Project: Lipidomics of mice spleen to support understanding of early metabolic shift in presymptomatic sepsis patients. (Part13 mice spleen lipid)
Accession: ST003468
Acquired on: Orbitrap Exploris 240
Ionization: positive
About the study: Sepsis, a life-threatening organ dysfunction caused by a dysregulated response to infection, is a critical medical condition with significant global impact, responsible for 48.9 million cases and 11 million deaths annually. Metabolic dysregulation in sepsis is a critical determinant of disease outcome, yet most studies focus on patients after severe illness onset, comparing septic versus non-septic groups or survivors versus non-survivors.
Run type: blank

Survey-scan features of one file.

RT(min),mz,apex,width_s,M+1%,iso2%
16.72,637.471,5.7e4,10,-,-
16.72,914.347,5.0e4,13,-,-
16.74,930.848,7.2e4,3,-,-
16.74,1071.793,7.2e4,17,-,-
16.74,510.400,6.2e4,9,-,-
16.74,584.438,6.1e4,26,-,-
16.74,226.180,5.3e4,23,-,-
16.74,734.529,4.8e4,12,-,-
16.75,549.918,6.2e4,16,-,-
16.75,413.266,6.2e4,186,-,-
16.75,469.296,6.0e4,16,-,-
16.75,571.429,5.4e4,9,-,-
16.75,1090.741,5.4e4,5,-,-
16.75,273.167,5.4e4,6,-,-
16.76,683.601,5.1e4,9,-,-
16.77,298.082,5.9e4,5,-,-
16.78,724.538,8.1e4,25,-,-
16.78,759.902,7.3e4,26,-,-
16.78,965.715,6.0e4,5,-,-
16.78,568.348,5.5e4,8,-,-
16.78,281.051,5.0e4,5,-,-
16.79,788.578,7.5e4,7,-,-
16.79,811.603,7.5e4,14,-,-
16.79,557.348,5.9e4,6,-,-
16.79,236.168,5.1e4,4,-,-
16.79,701.409,4.8e4,5,-,-
16.80,796.583,6.2e4,6,-,-
16.80,543.842,5.0e4,9,-,-
16.80,624.138,5.0e4,3,-,-
16.80,534.283,4.8e4,5,-,-
16.81,956.210,7.7e4,25,-,-
16.81,778.584,5.9e4,5,-,-
16.81,673.415,5.3e4,11,-,-
16.82,721.207,6.4e4,25,-,-
16.82,861.631,6.3e4,5,-,-
16.83,762.560,1.0e5,4,-,-
16.83,859.714,9.8e4,5,-,-
16.83,798.262,8.5e4,26,-,-
16.83,1062.781,7.3e4,21,-,-
16.83,615.454,5.8e4,3,-,-
16.85,686.440,1.1e5,30,-,-
16.85,578.437,7.6e4,20,-,-
16.85,226.159,6.8e4,27,-,-
16.85,786.578,6.7e4,5,-,-
16.85,869.758,6.4e4,3,-,-
16.86,810.603,1.6e5,14,-,-
16.86,864.800,1.4e5,5,78,-
16.86,791.586,1.1e5,11,-,-
16.86,920.862,1.0e5,6,71,-
16.86,805.494,1.0e5,62,-,-
16.86,789.079,9.3e4,9,105,-
16.86,304.896,8.5e4,67,-,-
16.86,746.561,7.9e4,35,-,-
16.86,890.817,7.5e4,5,-,-
16.86,663.166,7.2e4,7,-,-
16.86,537.535,7.0e4,166,-,-
16.86,628.464,6.4e4,109,-,-
16.86,624.236,5.5e4,28,-,-
16.86,712.645,4.9e4,4,-,-
16.87,274.274,1.7e5,352,-,-
16.87,992.741,1.2e5,24,-,-
16.87,709.516,1.1e5,53,-,-
16.87,716.520,1.0e5,32,-,-
16.87,776.473,9.3e4,20,-,-
16.87,327.008,9.2e4,33,-,-
16.87,719.537,9.1e4,6,-,-
16.87,797.929,9.1e4,9,-,-
16.87,565.567,8.4e4,38,-,-
16.87,492.405,8.3e4,9,-,-
16.87,777.576,7.9e4,31,-,-
16.87,717.441,7.4e4,278,-,-
16.87,920.558,7.3e4,6,-,-
16.87,623.804,7.2e4,5,-,-
16.87,851.252,7.1e4,82,-,-
16.87,909.556,6.8e4,12,-,-
16.87,983.713,6.6e4,13,-,-
16.87,584.358,6.0e4,51,-,-
16.87,541.451,5.9e4,3,-,-
16.87,300.202,4.9e4,23,-,-
16.88,717.725,2.0e5,4,-,-
16.88,748.543,1.8e5,3,43,-
16.88,424.363,1.7e5,276,-,-
16.88,386.378,1.5e5,3,-,-
16.88,694.521,1.4e5,12,-,-
16.88,818.595,1.3e5,13,-,-
16.88,778.916,1.3e5,6,-,-
16.88,610.625,1.2e5,228,-,-
16.88,464.374,1.2e5,249,-,-
16.88,644.495,1.2e5,43,-,-
16.88,739.887,1.2e5,10,-,-
16.88,731.740,1.2e5,5,-,-
16.88,1362.358,1.2e5,3,-,-
16.88,1331.313,9.8e4,3,-,-
16.88,403.353,9.3e4,5,-,-
16.88,681.845,9.1e4,9,-,-
16.88,876.532,8.9e4,19,-,-
16.88,665.461,8.8e4,11,-,-
16.88,439.382,8.3e4,59,-,-
16.88,1339.386,8.2e4,4,-,-
16.88,925.270,7.8e4,22,-,-
16.88,464.131,7.5e4,173,-,-
16.88,776.573,7.4e4,28,-,-
16.88,672.241,7.1e4,63,-,-
16.88,391.342,6.9e4,5,-,-
16.88,227.449,6.9e4,3,-,-
16.88,521.829,6.9e4,48,-,-
16.88,800.716,6.4e4,16,-,-
16.88,420.885,6.3e4,6,-,-
16.88,672.491,6.2e4,50,-,-
16.88,705.213,6.1e4,14,-,-
16.88,792.571,5.9e4,7,-,-
16.88,746.259,5.9e4,36,-,-
16.89,600.468,1.5e5,454,-,-
16.89,984.727,1.3e5,20,-,-
16.89,1353.247,1.1e5,4,-,-
16.89,683.601,1.0e5,5,56,-
16.89,535.335,9.6e4,18,-,-
16.89,688.521,9.2e4,18,-,-
16.89,257.197,9.2e4,5,-,-
16.89,732.616,9.1e4,5,-,-
16.89,639.659,7.3e4,33,-,-
16.89,363.311,7.2e4,135,-,-
16.89,1048.802,6.9e4,20,-,-
16.89,500.320,6.9e4,7,-,-
16.89,705.519,6.6e4,7,-,-
16.89,519.139,6.0e4,7,-,-
16.89,604.456,5.9e4,20,-,-
16.89,520.436,5.8e4,6,-,-
16.89,732.446,5.7e4,13,-,-
16.89,672.527,5.7e4,14,-,-
16.90,203.086,1.5e5,9,-,-
16.90,331.248,1.5e5,318,-,-
16.90,745.547,1.3e5,3,-,-
16.90,825.773,1.3e5,6,-,-
16.90,788.680,1.3e5,5,-,-
16.90,355.070,1.1e5,34,-,-
16.90,743.546,9.7e4,9,-,-
16.90,238.099,9.2e4,53,-,-
16.90,335.279,8.6e4,49,-,-
16.90,391.284,8.6e4,13,-,-
16.90,491.309,8.4e4,24,-,-
16.90,329.005,8.2e4,18,-,-
16.90,554.427,7.7e4,125,-,-
16.90,817.944,7.1e4,11,-,-
16.90,447.118,6.6e4,13,-,-
16.90,453.344,6.2e4,190,-,-
16.90,785.576,5.4e4,5,-,-
16.90,760.548,4.9e4,5,-,-
16.91,278.893,1.6e5,284,-,-
16.91,832.241,8.5e4,12,-,-
16.91,279.159,7.3e4,25,-,-
16.91,498.452,6.9e4,49,-,-
16.91,447.346,6.7e4,274,-,-
16.91,226.180,5.3e4,5,-,-
16.92,993.743,7.6e4,16,-,-
16.92,350.254,6.3e4,25,-,-
16.92,280.890,5.6e4,13,-,-
16.92,740.883,5.4e4,9,-,-
16.92,833.607,5.4e4,5,-,-
16.92,1041.633,5.1e4,5,-,-
16.93,534.283,5.1e4,26,-,-
16.95,856.637,7.1e4,15,-,-
16.97,513.322,7.4e4,78,-,-
16.97,914.676,5.6e4,6,-,-
16.97,1076.762,5.4e4,6,-,-
16.98,899.744,9.3e4,3,-,-
16.98,745.456,7.7e4,29,-,-
16.98,895.000,7.5e4,15,-,-
16.98,624.138,7.0e4,8,-,-
16.98,934.029,5.6e4,7,-,-
16.99,934.879,2.0e5,5,63,-
16.99,883.772,1.6e5,5,65,-
16.99,904.832,1.5e5,5,67,-
16.99,960.894,1.1e5,4,48,-
16.99,909.789,9.6e4,5,-,-
16.99,834.615,5.5e4,16,-,-
16.99,808.592,5.1e4,11,-,-
17.00,786.576,6.6e4,5,-,-
17.00,927.688,6.5e4,32,-,-
17.00,852.250,4.9e4,16,-,-
17.00,568.348,4.9e4,11,-,-
17.02,985.729,6.3e4,30,-,-
17.02,898.668,5.8e4,12,-,-
17.03,701.410,5.2e4,25,-,-
17.04,818.594,8.8e4,22,-,-
17.04,734.527,5.6e4,9,-,-
17.04,687.507,5.4e4,17,-,-
17.04,420.885,5.3e4,14,-,-
17.04,541.451,5.2e4,34,-,-
17.04,862.624,5.2e4,6,-,-
17.04,585.443,5.0e4,5,-,-
17.05,755.554,6.1e4,9,-,-
17.05,762.561,5.6e4,11,-,-
17.05,731.038,5.0e4,4,-,-
17.06,726.532,5.0e4,5,-,-
17.06,924.270,4.8e4,21,-,-
17.08,820.602,6.9e4,7,-,-
17.08,848.628,6.5e4,18,-,-
17.08,837.291,6.0e4,13,-,-
17.08,825.605,5.7e4,11,-,-
